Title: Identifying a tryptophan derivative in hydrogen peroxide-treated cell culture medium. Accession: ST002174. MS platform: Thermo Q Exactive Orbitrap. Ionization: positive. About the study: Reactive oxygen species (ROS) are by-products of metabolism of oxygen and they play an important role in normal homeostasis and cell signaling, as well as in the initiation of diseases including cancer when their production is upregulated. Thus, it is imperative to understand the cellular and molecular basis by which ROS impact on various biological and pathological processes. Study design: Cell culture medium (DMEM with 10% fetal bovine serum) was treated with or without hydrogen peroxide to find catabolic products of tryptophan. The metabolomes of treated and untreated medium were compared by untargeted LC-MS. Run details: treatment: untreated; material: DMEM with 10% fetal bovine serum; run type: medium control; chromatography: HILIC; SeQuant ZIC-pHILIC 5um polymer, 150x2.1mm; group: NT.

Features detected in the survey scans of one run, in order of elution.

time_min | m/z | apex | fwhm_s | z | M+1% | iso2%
4.29 | 176.0128 | 5.3e4 | 36 | - | - | -
4.29 | 145.9789 | 5.2e4 | 20 | - | - | -
4.29 | 152.9480 | 4.2e4 | 16 | - | - | -
4.29 | 391.9592 | 2.6e4 | 52 | - | - | -
4.32 | 324.8443 | 1.9e5 | 11 | - | - | -
4.32 | 132.9645 | 1.5e5 | 19 | - | - | -
4.32 | 192.0682 | 1.3e5 | 49 | - | - | -
4.32 | 326.8425 | 9.5e4 | 13 | - | - | -
4.32 | 178.0285 | 8.5e4 | 36 | - | - | -
4.32 | 105.9537 | 7.5e4 | 15 | - | - | -
4.32 | 192.8873 | 6.9e4 | 14 | - | - | -
4.32 | 172.0599 | 3.5e4 | 45 | - | - | -
4.32 | 258.1226 | 2.9e4 | 20 | - | - | -
4.34 | 123.0794 | 6.2e4 | 5 | - | - | -
4.34 | 194.8855 | 4.3e4 | 14 | - | - | -
4.34 | 121.9663 | 3.4e4 | 15 | - | - | -
4.36 | 144.9509 | 1.4e5 | 12 | - | - | -
4.36 | 152.0701 | 9.0e4 | 20 | - | - | -
4.36 | 146.9482 | 6.8e4 | 11 | - | - | -
4.36 | 131.0547 | 6.2e4 | 13 | - | - | -
4.36 | 212.0395 | 5.7e4 | 12 | - | - | -
4.36 | 70.0657 | 3.3e4 | 32 | - | - | -
4.38 | 145.0141 | 1.4e5 | 6 | - | - | -
4.38 | 340.3925 | 5.1e4 | 73 | - | - | -
4.38 | 301.0931 | 4.3e4 | 26 | - | - | -
4.38 | 267.9576 | 4.0e4 | 33 | - | - | -
4.38 | 388.9350 | 3.7e4 | 32 | - | - | -
4.38 | 105.0337 | 2.8e4 | 42 | - | - | -
4.43 | 172.1074 | 9.8e4 | 16 | - | - | -
4.43 | 299.0984 | 3.2e4 | 27 | - | - | -
4.43 | 147.9769 | 2.6e4 | 20 | - | - | -
4.45 | 72.0450 | 1.4e5 | 15 | - | - | -
4.45 | 175.0578 | 8.2e4 | 34 | - | - | -
4.45 | 131.0537 | 7.1e4 | 18 | - | - | -
4.45 | 180.0648 | 5.2e4 | 33 | - | - | -
4.45 | 160.1156 | 5.0e4 | 11 | - | - | -
4.45 | 312.3612 | 3.7e4 | 46 | - | - | -
4.45 | 372.9579 | 3.2e4 | 28 | - | - | -
4.47 | 279.0898 | 8.6e4 | 24 | - | - | -
4.47 | 386.9371 | 7.8e4 | 39 | - | - | -
